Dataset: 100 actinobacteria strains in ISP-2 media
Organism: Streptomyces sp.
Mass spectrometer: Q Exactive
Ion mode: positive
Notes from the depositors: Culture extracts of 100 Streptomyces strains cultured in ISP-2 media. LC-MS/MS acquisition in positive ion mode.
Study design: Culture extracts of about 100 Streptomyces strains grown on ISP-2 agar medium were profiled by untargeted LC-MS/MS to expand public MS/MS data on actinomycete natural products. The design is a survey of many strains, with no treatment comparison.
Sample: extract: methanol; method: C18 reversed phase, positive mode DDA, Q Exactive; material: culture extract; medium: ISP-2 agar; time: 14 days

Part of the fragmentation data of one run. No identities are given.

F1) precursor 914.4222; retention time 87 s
230.1137 [100%],
301.1507 [62%],
325.1510 [35%],
497.1992 [43%],
568.2358 [36%],
586.2453 [66%],
614.2778 [50%],
657.3212 [50%],
667.3041 [64%],
685.3156 [81%]

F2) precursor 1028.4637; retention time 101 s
230.1134 [88%],
301.1509 [61%],
515.2098 [34%],
612.2249 [32%],
711.2958 [52%],
728.3208 [59%],
764.3209 [43%],
781.3481 [28%],
782.3322 [100%],
799.3586 [60%]

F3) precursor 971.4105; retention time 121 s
136.0757 [89%],
217.1184 [91%],
476.1777 [93%],
504.1722 [76%],
521.1988 [79%],
547.2147 [87%],
575.2093 [68%],
639.2412 [83%],
710.2784 [100%],
738.2728 [88%]

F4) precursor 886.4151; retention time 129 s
324.1554 [22%],
409.2447 [5%],
437.2394 [15%],
522.2202 [8%],
551.2825 [9%],
573.2880 [7%],
635.3029 [5%],
653.3138 [14%],
670.3407 [100%],
671.3441 [14%]

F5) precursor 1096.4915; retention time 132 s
229.1548 [38%],
243.1089 [30%],
339.2027 [30%],
369.1406 [57%],
483.1833 [59%],
500.2099 [39%],
594.2151 [37%],
611.2420 [100%],
723.2577 [34%],
740.2844 [80%]

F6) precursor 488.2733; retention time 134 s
129.1022 [7%],
171.1128 [5%],
187.0713 [14%],
228.1343 [8%],
243.1339 [9%],
244.0928 [14%],
245.1132 [100%],
246.1168 [20%],
329.1818 [9%],
357.1767 [13%]

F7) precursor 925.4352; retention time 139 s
129.1022 [2%],
227.1025 [2%],
263.1390 [3%],
284.1249 [2%],
495.1844 [2%],
512.2097 [12%],
592.2357 [2%],
795.3269 [2%],
812.3527 [8%],
925.4363 [100%]

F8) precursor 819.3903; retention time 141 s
129.1022 [94%],
216.1342 [49%],
289.0854 [26%],
313.1499 [22%],
376.1171 [31%],
504.2123 [29%],
543.2232 [64%],
587.2494 [48%],
605.2600 [100%],
819.3982 [22%]

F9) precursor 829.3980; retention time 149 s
215.1394 [5%],
287.1827 [6%],
415.1995 [4%],
676.3505 [5%],
693.3790 [26%],
694.3805 [6%],
787.3724 [7%],
811.3813 [6%],
812.3676 [13%],
829.3947 [100%]

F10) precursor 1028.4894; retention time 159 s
129.1022 [22%],
186.1237 [25%],
244.0928 [15%],
325.1507 [14%],
454.1933 [15%],
575.3037 [17%],
750.3417 [14%],
768.3522 [34%],
897.3946 [27%],
1028.4893 [100%]

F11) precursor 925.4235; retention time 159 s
240.0978 [10%],
258.1082 [8%],
288.1190 [33%],
298.1035 [11%],
315.1298 [10%],
354.1655 [7%],
482.2249 [20%],
539.2460 [100%],
540.2486 [10%],
610.3196 [6%]

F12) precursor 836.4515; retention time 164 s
129.1022 [25%],
228.1707 [11%],
301.1506 [3%],
436.2552 [4%],
529.2983 [10%],
533.2720 [8%],
551.2824 [25%],
608.3043 [12%],
818.4419 [10%],
836.4513 [100%]

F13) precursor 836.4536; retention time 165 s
129.1022 [29%],
228.1708 [12%],
229.1551 [4%],
343.2099 [6%],
529.2983 [9%],
533.2716 [7%],
551.2823 [28%],
608.3039 [15%],
818.4427 [9%],
836.4517 [100%]

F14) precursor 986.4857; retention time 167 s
129.1021 [11%],
271.1400 [49%],
353.1451 [7%],
356.2281 [7%],
371.1562 [30%],
470.2255 [20%],
585.2508 [11%],
603.2626 [100%],
604.2646 [10%],
986.4795 [9%]

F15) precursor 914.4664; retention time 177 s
184.1082 [4%],
212.1030 [67%],
213.1232 [6%],
229.1548 [97%],
230.1582 [3%],
343.1970 [5%],
423.2248 [6%],
440.2503 [100%],
441.2545 [9%],
615.2889 [8%]

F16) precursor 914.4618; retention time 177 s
184.1083 [4%],
212.1030 [64%],
213.1234 [12%],
229.1548 [92%],
423.2230 [6%],
440.2173 [5%],
440.2503 [100%],
441.2549 [10%],
615.2875 [9%],
914.4622 [6%]

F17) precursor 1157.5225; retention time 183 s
284.1394 [15%],
341.1608 [8%],
396.2241 [9%],
398.1669 [21%],
428.1925 [9%],
511.2508 [29%],
630.2513 [13%],
647.2783 [100%],
648.2811 [12%],
760.3624 [9%]

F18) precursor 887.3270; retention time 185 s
715.2319 [9%],
828.2808 [4%],
845.3058 [20%],
846.3089 [5%],
851.3057 [3%],
853.2735 [8%],
869.3120 [5%],
870.3007 [35%],
871.3034 [8%],
887.3275 [100%]

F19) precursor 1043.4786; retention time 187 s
256.1443 [11%],
284.1392 [30%],
396.2244 [14%],
398.1670 [40%],
428.1928 [11%],
483.2561 [11%],
511.2511 [49%],
533.2354 [100%],
534.2385 [11%],
646.3196 [10%]

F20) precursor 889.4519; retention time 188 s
231.0975 [92%],
245.0772 [63%],
344.1448 [62%],
358.1613 [100%],
445.1931 [61%],
556.2242 [80%],
574.2352 [92%],
687.3206 [57%],
871.3045 [63%],
872.2996 [83%]

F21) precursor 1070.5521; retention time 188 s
227.1027 [33%],
340.1867 [37%],
560.2714 [41%],
565.2981 [30%],
659.3401 [52%],
785.3823 [34%],
856.4556 [36%],
866.4406 [29%],
884.4512 [100%],
885.4547 [21%]

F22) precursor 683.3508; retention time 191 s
215.1391 [35%],
226.1186 [9%],
255.1451 [12%],
283.1400 [23%],
401.2184 [21%],
424.1978 [29%],
441.2245 [68%],
451.2086 [11%],
469.2195 [100%],
470.2224 [12%]

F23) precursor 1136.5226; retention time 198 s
284.1241 [36%],
369.2133 [14%],
397.2083 [52%],
496.2767 [36%],
610.3198 [13%],
625.3190 [16%],
709.3886 [11%],
825.4354 [100%],
826.4385 [15%],
923.4118 [34%]

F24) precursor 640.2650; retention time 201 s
120.0808 [26%],
176.0377 [76%],
229.1184 [26%],
235.1076 [26%],
237.1235 [23%],
261.1269 [76%],
289.1218 [69%],
340.1503 [20%],
386.1381 [33%],
404.1487 [100%]

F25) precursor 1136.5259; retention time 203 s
284.1242 [39%],
369.2134 [16%],
397.2083 [42%],
468.2826 [12%],
496.2767 [29%],
610.3190 [13%],
625.3193 [16%],
825.4355 [100%],
826.4385 [13%],
923.4116 [33%]

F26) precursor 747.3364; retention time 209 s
129.1022 [17%],
147.1128 [10%],
226.1551 [20%],
229.1547 [4%],
244.1656 [100%],
245.1697 [5%],
329.1165 [4%],
357.1115 [36%],
488.2870 [6%],
747.3378 [70%]

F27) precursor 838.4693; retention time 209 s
169.1336 [35%],
215.1391 [73%],
272.1605 [27%],
338.1347 [21%],
385.2446 [24%],
409.2082 [43%],
437.2031 [100%],
550.2869 [25%],
581.3659 [21%],
607.3091 [16%]

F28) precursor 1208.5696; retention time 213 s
283.1403 [2%],
397.1837 [1%],
512.2097 [13%],
592.2361 [2%],
794.3425 [2%],
879.4329 [1%],
890.4045 [1%],
907.4300 [2%],
1022.4890 [3%],
1208.5690 [100%]

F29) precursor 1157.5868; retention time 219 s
212.1030 [44%],
229.1547 [100%],
314.1501 [17%],
440.2503 [64%],
516.2085 [22%],
534.2191 [38%],
605.2569 [55%],
690.3458 [64%],
700.3300 [25%],
718.3400 [57%]

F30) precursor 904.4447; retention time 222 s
147.0764 [18%],
229.1183 [16%],
260.1604 [12%],
286.0856 [26%],
304.0961 [20%],
385.1541 [69%],
403.1646 [64%],
514.1965 [16%],
532.2072 [100%],
645.2915 [14%]
